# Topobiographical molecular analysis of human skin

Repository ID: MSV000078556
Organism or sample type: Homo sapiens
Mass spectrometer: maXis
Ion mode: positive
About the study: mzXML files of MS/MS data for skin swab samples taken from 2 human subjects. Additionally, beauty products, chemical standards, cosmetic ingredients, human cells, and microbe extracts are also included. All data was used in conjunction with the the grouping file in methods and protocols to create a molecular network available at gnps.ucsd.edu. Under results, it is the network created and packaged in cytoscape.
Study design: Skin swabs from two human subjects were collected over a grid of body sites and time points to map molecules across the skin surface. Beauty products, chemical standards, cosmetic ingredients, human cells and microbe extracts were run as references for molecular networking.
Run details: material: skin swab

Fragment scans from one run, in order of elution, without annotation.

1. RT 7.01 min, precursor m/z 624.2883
105.0338[556],
107.0621[53],
129.0728[49],
133.1017[49],
141.1184[56],
163.0761[1000],
163.1441[43],
164.0789[154],
165.0876[49],
170.0881[49],
171.1190[43],
184.1051[41],
188.1083[47],
199.1201[51],
201.1565[41],
207.0618[70],
208.0668[41],
221.1163[276],
222.1215[47],
233.0718[43],
275.1682[41],
301.2066[41],
302.9831[45],
341.1687[43],
355.3445[43],
369.1370[107],
373.3231[56],
395.7258[45],
420.3206[43],
427.1787[51],
429.3677[92],
442.9748[47],
455.3708[60],
572.3381[51],
604.4388[43],
622.3418[70]

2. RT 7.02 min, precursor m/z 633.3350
124.0807[29],
131.0734[32],
133.0864[74],
142.9379[18],
155.1010[40],
177.1141[32],
205.1064[22],
232.1289[19],
239.0912[29],
243.1253[31],
265.0979[27],
266.1046[20],
283.1089[22],
283.2641[23],
285.2865[23],
308.2347[19],
309.1335[22],
309.1823[29],
312.2993[22],
333.2324[29],
337.1003[27],
513.3715[46],
514.3804[27],
553.4357[23],
554.4479[24],
554.4902[18],
622.9263[60],
623.4404[33],
623.9449[19],
625.4128[23],
629.2390[32],
630.2351[125],
630.4526[28],
631.2414[44],
631.4252[45],
633.3257[1000]

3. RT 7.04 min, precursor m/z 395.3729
105.0708[88],
107.0855[61],
109.1012[34],
111.1179[34],
119.0879[42],
123.1169[42],
131.0851[52],
133.0872[149],
139.1509[39],
145.1022[129],
147.1178[87],
151.0940[34],
159.1159[63],
161.1322[51],
173.1335[73],
175.1436[36],
177.1113[75],
183.2099[34],
187.1468[34],
195.1228[501],
196.1274[49],
199.1461[33],
201.1643[48],
213.1675[44],
241.1979[49],
255.2104[44],
261.2533[35],
271.2613[43],
276.2761[38],
287.2733[37],
289.2895[69],
315.2971[34],
377.3256[674],
378.3307[230],
379.3272[51],
395.3672[1000]

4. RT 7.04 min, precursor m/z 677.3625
121.1045[24],
139.0406[27],
151.0336[23],
178.1120[23],
195.0620[27],
227.2026[27],
233.1719[22],
240.2313[24],
250.1397[21],
253.1959[24],
265.1052[34],
283.1132[34],
283.2652[36],
294.2499[21],
310.1958[23],
337.1070[65],
365.1367[89],
366.1399[34],
397.0279[24],
421.2381[26],
484.3749[21],
494.1463[22],
555.3760[24],
557.4024[277],
558.4040[110],
573.4006[23],
574.4024[23],
575.4159[31],
577.4208[27],
597.4577[83],
626.9241[31],
627.9288[23],
643.1401[23],
667.4612[23],
675.4626[41],
677.3530[1000]

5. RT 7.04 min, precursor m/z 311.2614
105.0698[852],
123.1213[852],
125.1014[889],
127.1107[704],
133.0581[815],
163.1517[889],
171.1371[815],
177.1634[741],
245.0749[852],
247.2428[704],
254.9452[778],
263.0591[852],
277.2531[704],
309.1301[1000]

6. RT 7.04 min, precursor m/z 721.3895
133.0833[95],
142.9451[95],
155.0969[85],
162.1122[85],
169.0860[89],
177.1115[89],
191.0674[82],
199.1233[85],
207.0556[75],
239.0844[92],
261.0573[98],
270.1029[75],
276.1485[82],
285.1610[85],
287.1442[108],
293.2107[79],
309.1268[75],
311.2922[115],
333.2427[79],
365.1346[121],
374.2839[79],
394.4295[89],
441.9542[82],
494.8492[79],
503.3057[95],
553.3776[79],
557.3970[92],
601.4292[1000],
602.4343[318],
603.4304[82],
617.4193[138],
619.4413[161],
620.4371[164],
621.4462[102],
641.4934[105],
719.4476[79]

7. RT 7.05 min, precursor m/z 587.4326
129.0547[364],
133.0870[909],
218.1105[333],
238.1558[318],
279.1599[318],
287.1587[318],
295.6943[591],
329.1543[364],
331.1917[333],
347.1620[348],
388.2234[348],
398.2451[333],
411.3577[379],
468.2948[364],
494.8316[318],
509.3893[318],
513.4364[364],
528.1681[348],
528.3691[318],
528.8720[348],
532.7930[379],
536.3934[485],
536.8878[803],
538.8755[667],
541.3450[727],
541.8551[348],
576.3832[636],
578.9054[1000],
579.4042[531],
579.7962[318],
580.9169[318],
584.3578[439],
584.4385[318],
585.4383[318]

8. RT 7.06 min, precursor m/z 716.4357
105.0719[48],
133.0834[46],
175.1333[46],
204.9896[48],
209.1177[65],
249.2507[46],
267.0923[46],
283.2606[46],
307.8472[55],
309.2737[62],
309.8387[58],
310.2798[46],
311.2954[85],
312.3041[74],
318.1988[58],
336.8710[62],
339.2214[48],
348.7196[51],
365.1381[58],
374.2262[53],
396.3706[48],
411.3124[46],
478.4338[55],
601.4291[136],
602.4412[48],
615.4913[55],
619.4398[1000],
620.4395[442],
621.4481[122],
622.4572[62],
661.4294[85],
678.3637[48],
698.4356[51],
700.7863[60],
708.9571[81],
713.4615[58]

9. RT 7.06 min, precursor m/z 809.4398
133.0879[63],
153.1102[66],
157.1189[69],
175.1343[58],
183.1056[80],
184.0781[66],
194.9814[74],
201.1085[60],
215.1607[55],
233.1856[58],
273.2718[63],
283.1052[58],
287.1466[60],
311.2979[96],
331.1747[55],
374.4532[55],
381.1539[55],
505.2224[71],
563.3555[60],
570.3088[63],
621.4095[58],
635.3940[60],
639.2888[58],
669.4145[58],
689.4781[327],
690.1273[58],
690.4749[124],
691.4911[80],
707.4833[88],
708.4904[118],
709.4969[102],
729.5340[80],
744.9170[71],
787.5638[60],
793.2595[63],
809.4318[1000]

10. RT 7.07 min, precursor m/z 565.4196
111.0671[218],
133.0871[604],
155.0724[248],
177.1077[228],
221.1381[208],
231.1638[208],
251.0937[228],
276.1588[297],
283.1639[218],
295.6946[238],
329.2773[218],
347.2513[208],
393.2976[208],
394.2879[218],
407.4953[218],
449.3204[238],
510.1761[327],
510.5220[257],
514.3781[416],
514.8390[218],
514.8852[337],
516.8574[703],
517.0925[248],
517.3557[475],
519.1923[228],
519.3366[396],
519.8330[357],
520.3413[426],
527.3877[218],
528.3743[228],
550.8412[287],
556.9045[901],
557.3954[475],
557.8995[238],
559.3740[1000],
563.3950[257]

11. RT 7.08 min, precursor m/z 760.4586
123.1197[75],
133.0870[63],
134.0900[57],
183.0789[66],
209.0949[63],
231.0489[57],
233.0568[55],
238.1377[55],
245.1437[75],
265.1661[66],
272.2018[60],
283.2664[126],
284.2643[103],
309.2782[80],
325.2689[72],
345.2130[66],
348.1707[60],
384.3945[60],
387.8440[78],
405.2350[66],
411.1960[60],
413.2465[55],
413.3759[66],
425.2141[69],
428.2264[55],
506.1873[66],
512.8425[86],
645.4514[115],
659.5148[149],
663.4614[1000],
664.4666[313],
750.9967[78],
752.0050[66],
752.9539[69],
754.4385[60],
757.4201[57]

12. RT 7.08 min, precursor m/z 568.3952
133.0858[171],
133.1018[104],
147.0798[104],
147.1232[100],
151.0973[104],
221.0568[114],
223.1337[95],
256.1214[104],
261.1379[109],
265.1693[109],
277.1574[95],
283.2668[95],
305.7512[100],
308.2244[100],
329.3113[109],
355.2211[95],
362.2173[109],
374.2690[100],
383.2859[109],
401.7286[95],
516.8450[171],
519.3275[114],
529.8332[95],
553.3452[109],
556.8944[284],
557.3928[270],
557.6185[123],
557.7171[109],
557.8909[194],
559.3714[161],
559.8696[95],
562.0969[100],
565.4075[1000],
565.9139[602],
566.4115[422],
568.3925[730]

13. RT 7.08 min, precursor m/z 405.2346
133.0927[63],
144.1005[69],
149.1000[60],
157.1017[78],
162.8777[72],
183.0332[60],
189.0230[60],
219.0189[72],
295.0557[60],
325.2703[1000],
326.2745[266],
359.2267[66],
384.0476[60],
389.3294[75],
403.2072[44],
403.2450[56],
405.2320[47]

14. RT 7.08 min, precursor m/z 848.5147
99.0472[88],
139.0853[77],
145.1046[77],
184.0729[73],
185.1615[92],
221.1366[73],
226.0297[95],
230.1402[73],
268.9218[110],
277.1905[77],
281.2435[125],
365.9349[77],
369.2887[125],
405.8315[77],
428.2088[92],
451.2568[73],
483.3085[73],
524.2648[81],
542.2936[81],
587.4142[73],
609.3518[73],
733.5110[88],
747.5782[95],
748.5454[77],
751.5176[1000],
752.5217[542],
753.5206[114],
766.3846[103],
808.9954[73],
831.4645[84],
839.5070[73],
844.5944[106],
845.5259[95],
845.6007[121],
846.2025[92],
846.5032[106]

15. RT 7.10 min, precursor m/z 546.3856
102.0695[108],
124.0829[117],
125.1002[122],
133.0845[169],
174.1309[108],
177.1096[169],
266.1673[117],
271.1302[131],
273.6962[122],
328.7615[113],
359.1664[113],
378.2202[117],
437.2776[117],
487.6627[108],
494.8430[174],
496.3634[117],
526.3791[108],
529.3791[155],
534.8802[474],
535.3902[211],
535.8914[160],
536.3868[202],
537.3617[305],
537.8719[169],
543.3945[836],
543.8234[178],
543.8994[1000],
544.4004[460],
544.6918[108]

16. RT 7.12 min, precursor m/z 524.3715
143.1021[100],
143.1212[100],
173.1170[108],
177.1159[156],
221.1364[117],
222.0835[104],
265.1605[173],
313.2533[100],
320.1809[108],
323.2548[156],
328.2605[108],
333.1848[126],
352.2557[113],
377.2160[108],
406.2559[100],
414.7565[152],
415.7639[100],
418.2404[186],
454.3957[108],
464.8981[126],
475.3187[104],
512.8740[900],
513.0313[117],
513.3682[390],
513.8692[273],
514.3667[126],
515.3472[286],
516.3451[152],
516.4278[100],
518.8931[104],
521.3846[563],
521.8864[1000],
522.2138[117],
522.3883[377],
524.3671[809]

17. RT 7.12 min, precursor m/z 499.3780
124.0829[69],
125.1019[75],
133.0897[178],
134.0907[77],
177.1094[135],
199.1258[80],
254.1452[203],
266.1672[72],
276.1487[80],
279.1400[63],
285.2709[77],
295.6919[66],
306.1544[80],
339.2325[66],
341.2715[69],
349.7703[69],
352.2557[75],
377.1890[66],
384.2281[129],
392.7440[138],
404.2227[77],
429.2039[66],
450.8047[66],
479.3825[95],
482.8445[120],
490.8581[596],
491.3573[464],
491.8618[275],
492.3624[143],
493.3353[487],
493.8382[284],
494.3322[80],
497.3582[255],
497.4224[66],
499.3732[1000]

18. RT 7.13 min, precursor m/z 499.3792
131.0728[54],
133.0867[217],
141.1174[52],
177.1120[175],
232.1320[78],
285.2773[78],
293.1463[50],
295.6922[88],
329.3051[54],
331.2354[52],
342.6945[52],
349.7759[52],
384.2323[76],
392.7495[163],
421.1929[64],
439.2062[60],
481.4351[48],
482.3422[124],
490.8573[1000],
491.3605[737],
491.5294[50],
491.6705[76],
491.8616[195],
492.3567[78],
493.3359[371],
493.8383[203],
494.3367[84],
495.5443[50],
497.3610[355]

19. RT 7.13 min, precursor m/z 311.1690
89.0386[45],
91.0563[70],
92.0579[53],
105.0707[51],
107.0478[79],
115.0539[40],
118.0777[79],
124.9615[43],
125.0526[47],
127.0727[43],
132.0922[45],
135.0458[274],
136.0470[91],
146.0745[55],
147.0894[45],
161.0960[272],
162.1035[30],
163.0985[49],
177.0598[64],
197.0441[53],
203.1109[87],
211.0688[43],
224.1178[43],
255.1039[72],
269.0293[45],
277.2004[43],
279.1800[64],
281.1601[45],
293.1785[83],
294.2263[45],
311.1649[1000]

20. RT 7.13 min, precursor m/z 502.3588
102.0695[112],
124.0807[101],
125.0926[105],
133.0843[291],
232.1262[93],
235.1618[93],
240.1198[93],
276.1596[97],
277.1673[97],
289.1704[120],
359.2459[136],
374.7537[93],
384.2296[120],
384.7296[93],
392.7463[190],
393.2620[89],
395.2265[143],
421.2024[109],
465.3142[155],
481.2661[124],
485.3473[101],
490.8582[667],
491.3595[744],
491.8614[531],
492.0541[120],
493.3392[682],
493.8313[291],
494.3394[159],
494.7480[97],
498.7004[109],
499.3719[1000],
499.8719[899],
500.3344[139],
500.3755[217]

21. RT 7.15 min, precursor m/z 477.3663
102.0684[113],
133.0854[76],
177.1119[136],
199.1203[54],
212.1272[54],
221.1409[70],
232.1273[54],
254.1366[52],
265.1664[132],
285.2761[66],
320.1811[78],
327.7601[58],
347.2290[52],
347.9332[54],
349.2492[58],
350.2608[62],
362.2131[74],
370.7349[126],
371.2416[82],
373.2129[64],
394.2956[58],
411.2079[62],
460.3312[115],
468.8446[1000],
468.9279[52],
469.3456[528],
469.8455[223],
470.3477[72],
471.3219[441],
471.8249[326],
475.3421[95]

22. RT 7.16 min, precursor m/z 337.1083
97.9739[57],
107.0395[64],
133.1067[73],
195.1037[61],
261.2342[61],
270.2535[86],
277.2134[48],
295.9750[61],
311.1952[54],
312.1987[70],
325.7009[73],
330.2159[61],
335.2276[70],
335.2545[51],
337.1053[1000]

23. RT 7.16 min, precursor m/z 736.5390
140.0789[488],
141.0736[558],
173.1524[488],
175.1292[535],
175.1660[488],
177.1122[488],
232.1956[605],
233.1782[535],
243.1523[558],
253.1867[581],
265.0527[605],
272.1459[535],
283.2630[581],
311.2958[1000],
316.1313[512],
318.7064[558],
325.2777[814],
331.2037[512],
356.7852[488],
363.8992[581],
364.7074[581],
380.9175[651],
383.2531[535],
389.2397[1000],
403.1124[488],
449.2570[488],
490.9522[558],
550.3279[535],
610.3385[558],
621.4215[605],
652.3903[581],
656.3776[535],
730.4409[535],
732.4476[535],
732.5723[838],
733.5795[791]

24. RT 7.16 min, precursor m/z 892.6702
133.0882[24],
172.1740[23],
197.2227[28],
227.1969[20],
251.0936[23],
255.0820[28],
265.1640[18],
285.2886[17],
291.1821[24],
301.0001[25],
305.1500[25],
309.1919[22],
311.2978[28],
312.3024[18],
337.3166[23],
354.1202[24],
371.2283[28],
418.2284[24],
497.3959[23],
524.2828[24],
525.3019[46],
563.3370[23],
577.3455[24],
679.8460[26],
752.6482[24],
763.9371[26],
767.4304[25],
875.6277[31],
877.6537[30],
885.0801[47],
886.0746[19],
889.5388[32],
890.5970[28],
892.6578[1000]

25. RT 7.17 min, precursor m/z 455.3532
107.0827[70],
127.1466[43],
133.0865[126],
144.0765[51],
221.1356[44],
229.1638[61],
232.1309[75],
254.1508[77],
269.2251[64],
285.2807[92],
296.1835[56],
298.1642[65],
313.2814[43],
325.2880[47],
329.3070[46],
330.1867[44],
330.7361[61],
340.2088[95],
341.2605[43],
348.7206[154],
351.1998[206],
360.2144[44],
378.2175[43],
397.2680[44],
437.3336[47],
438.3218[57],
439.3569[44],
446.8322[1000],
446.9861[44],
447.3310[696],
447.8320[237],
448.3299[75],
449.3113[766],
449.8095[242],
450.3173[74],
450.8138[44]

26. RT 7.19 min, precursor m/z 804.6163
127.1130[262],
133.0853[427],
150.0652[243],
175.0975[233],
179.1297[301],
221.1392[223],
231.0547[272],
247.0896[223],
265.1607[243],
283.1754[272],
283.2637[330],
285.2700[388],
293.1748[214],
309.1919[320],
330.2083[214],
333.1484[214],
355.2694[214],
359.1434[214],
383.2450[243],
391.2968[223],
435.3723[223],
471.2267[311],
479.3667[252],
489.7059[252],
547.4078[476],
548.4181[281],
570.0097[252],
591.3679[243],
678.7262[291],
787.5824[1000],
788.5746[359],
796.0001[223],
797.4816[262],
801.0057[223],
802.5167[223],
803.0157[252]

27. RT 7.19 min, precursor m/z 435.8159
119.0848[150],
121.0455[163],
129.0728[137],
132.0921[137],
133.0867[229],
133.9977[144],
151.9880[242],
152.9946[137],
159.1139[157],
172.0200[137],
179.1404[137],
187.0980[216],
196.0178[150],
201.0182[203],
209.0487[150],
235.0427[137],
237.1658[144],
254.1047[137],
299.2364[144],
310.2168[183],
318.7168[150],
329.1566[157],
352.1650[209],
353.2786[177],
354.1477[451],
406.2276[157],
414.2975[144],
417.3361[307],
425.3216[340],
425.7796[144],
425.8247[163],
427.2969[1000],
427.7977[248],
428.2934[150],
428.8001[203],
433.8318[150]

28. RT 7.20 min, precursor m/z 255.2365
91.0543[71],
93.0706[63],
95.0856[151],
97.1017[142],
107.0843[109],
109.1026[256],
110.1023[74],
111.0813[183],
111.1183[84],
121.1004[317],
123.1179[262],
125.0940[252],
125.1328[158],
129.0914[150],
135.1179[421],
137.1306[109],
139.1114[506],
139.1482[69],
140.1146[66],
143.1062[68],
149.1324[458],
153.1282[273],
157.1638[66],
163.1483[451],
167.1434[224],
177.1626[222],
181.1570[267],
182.1643[63],
190.0033[68],
195.2123[84],
199.1699[93],
219.2110[1000],
220.2151[221],
237.2214[691],
238.2219[139],
239.2305[63]

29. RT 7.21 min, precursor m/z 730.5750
108.0869[54],
115.1125[104],
117.0874[46],
135.0423[44],
148.0989[56],
173.1533[526],
174.1307[43],
174.1590[184],
176.1382[75],
177.1147[48],
231.1951[236],
233.1748[44],
249.2056[50],
270.1585[54],
283.2629[64],
290.2531[56],
301.2000[43],
303.1180[44],
311.2987[64],
324.1919[44],
339.1555[43],
347.2802[44],
348.2906[60],
349.2560[50],
353.2637[52],
395.2196[44],
399.2596[72],
405.3214[62],
447.2110[81],
449.2988[48],
453.3211[43],
690.0176[43],
713.5355[106],
714.5358[95],
724.7718[46],
730.5667[1000]

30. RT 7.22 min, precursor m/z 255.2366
95.0851[132],
97.0658[115],
98.1036[94],
109.0994[226],
111.0811[140],
111.1180[157],
115.0762[111],
121.1028[349],
123.1171[208],
125.0969[387],
125.1346[192],
127.1131[102],
133.1018[106],
135.1165[485],
139.1125[281],
139.1486[132],
149.1334[515],
151.1499[153],
153.1279[353],
157.1216[94],
158.1650[98],
163.0744[166],
163.1489[383],
167.1442[196],
171.1757[136],
177.1629[153],
178.1626[94],
181.1258[94],
181.1585[132],
182.1695[111],
189.9976[94],
195.1750[153],
196.1771[98],
219.2104[1000],
220.2167[430],
237.2215[366]

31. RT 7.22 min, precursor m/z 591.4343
109.0993[31],
157.1008[49],
301.2131[57],
304.2614[133],
305.2638[51],
399.2410[52],
411.3617[1000],
412.3665[308],
413.3666[88],
429.3721[137],
430.3728[39],
591.4268[151]

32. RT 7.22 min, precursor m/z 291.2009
103.0567[45],
118.0413[225],
119.0459[35],
133.0648[285],
161.0602[1000],
162.0630[158],
179.0705[500],
180.0753[102]

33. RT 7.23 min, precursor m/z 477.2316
107.0971[27],
125.0971[22],
127.0750[26],
132.0602[24],
143.1069[19],
149.1340[29],
153.1300[22],
159.1165[25],
161.0635[31],
175.1503[22],
179.0740[21],
187.1145[25],
191.1418[22],
194.1330[25],
201.1649[19],
221.1306[22],
221.1691[21],
245.1872[22],
247.2086[21],
277.1474[22],
279.0599[26],
279.2365[21],
281.2475[30],
317.1785[22],
318.2346[24],
340.3101[21],
374.1650[22],
389.1772[19],
422.3614[28],
423.3586[17],
424.3699[22],
443.3282[20],
457.3800[24],
475.2766[26],
475.3331[20],
477.2249[1000]

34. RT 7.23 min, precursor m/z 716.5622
107.0868[15],
115.1130[26],
117.0915[25],
131.0712[15],
133.0856[56],
139.1087[16],
146.0953[16],
161.0963[15],
173.1563[53],
174.1571[26],
177.1103[22],
207.7860[15],
221.1372[21],
223.1545[19],
232.2047[15],
241.2571[22],
265.1657[32],
283.2644[25],
285.2765[52],
289.2346[21],
293.2178[15],
309.1906[25],
311.2927[33],
329.3052[29],
397.2431[17],
415.2656[17],
422.7619[15],
505.4003[18],
667.2102[17],
699.5249[170],
700.5295[103],
701.5381[21],
712.1003[15],
713.4704[18],
713.5282[15],
716.5532[1000]

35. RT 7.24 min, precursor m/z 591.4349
304.2609[88],
399.2374[39],
411.3626[1000],
412.3658[338],
413.3698[58],
429.3753[143],
430.3756[35]

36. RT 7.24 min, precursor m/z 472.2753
91.0534[555],
92.0595[188],
99.0808[208],
109.1001[238],
111.1161[317],
126.0975[228],
143.1046[208],
143.9883[208],
144.1100[238],
149.1388[218],
161.1367[248],
195.1178[248],
199.1687[1000],
213.1216[188],
215.1436[198],
217.1428[208],
217.1985[208],
223.1040[208],
255.1519[188],
257.0814[357],
257.2234[198],
258.0276[188],
271.1989[327],
277.1483[376],
285.2407[545],
314.2783[267],
317.8517[267],
339.2547[208],
343.2542[198],
353.2005[228],
355.3035[188],
367.1916[248],
391.3443[198],
434.2935[208],
454.3281[337],
470.3030[218]

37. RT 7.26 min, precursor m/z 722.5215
113.0626[231],
125.1327[275],
133.0863[264],
142.0956[231],
161.0964[242],
177.1120[286],
178.1202[231],
195.1288[275],
199.1231[308],
221.1317[242],
232.1260[253],
245.1810[319],
265.1581[374],
266.1642[231],
271.2023[253],
276.8828[275],
287.1730[231],
311.2951[1000],
315.2236[231],
329.2179[374],
333.2432[264],
340.1122[264],
361.9884[264],
370.7924[264],
377.1554[220],
419.2416[286],
465.2223[528],
504.8240[231],
613.3533[264],
625.9683[242],
639.1740[231],
714.1368[264],
718.5515[275],
719.4979[374],
719.9597[275],
720.4654[374]

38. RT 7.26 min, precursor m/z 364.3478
127.1086[333],
133.0903[333],
151.0963[1000],
164.0789[550],
175.1451[317],
184.8884[367],
197.2256[383],
237.1478[383],
250.0269[400],
274.2458[350],
303.1945[467],
319.0793[317],
325.6867[450],
347.3118[267],
355.2511[383],
362.2087[233]

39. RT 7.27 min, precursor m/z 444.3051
109.1016[60],
123.1149[41],
124.9860[41],
127.1490[56],
133.0874[56],
149.1341[41],
149.8999[34],
151.0971[198],
152.1020[55],
166.0803[36],
187.1500[48],
188.1331[34],
189.1680[43],
190.0632[32],
197.1866[32],
207.0388[34],
209.1381[32],
211.1440[41],
219.1191[32],
241.2585[43],
255.1997[32],
271.2351[36],
273.2559[36],
285.3193[36],
303.1946[36],
311.2336[34],
335.2607[36],
347.3151[1000],
348.3192[242],
349.3218[75],
353.7091[34],
364.3394[58],
403.1527[38],
426.2727[34],
427.3406[36],
441.3533[34]

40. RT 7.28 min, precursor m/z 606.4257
133.0841[82],
161.0636[44],
166.0956[41],
174.0995[42],
227.2060[41],
265.1630[64],
283.2636[1000],
284.2651[225],
285.2675[62],
305.1595[57],
307.6803[42],
311.2975[124],
337.0992[55],
344.2202[42],
349.1931[57],
370.2645[42],
377.2196[41],
435.2357[57],
469.2728[46],
587.4219[41],
593.9182[44],
597.4225[42],
597.7079[41],
597.9019[67],
598.4052[95],
598.9107[91],
599.4040[54],
600.3837[78],
600.8846[52],
603.3928[90],
603.7313[41],
604.0438[42]
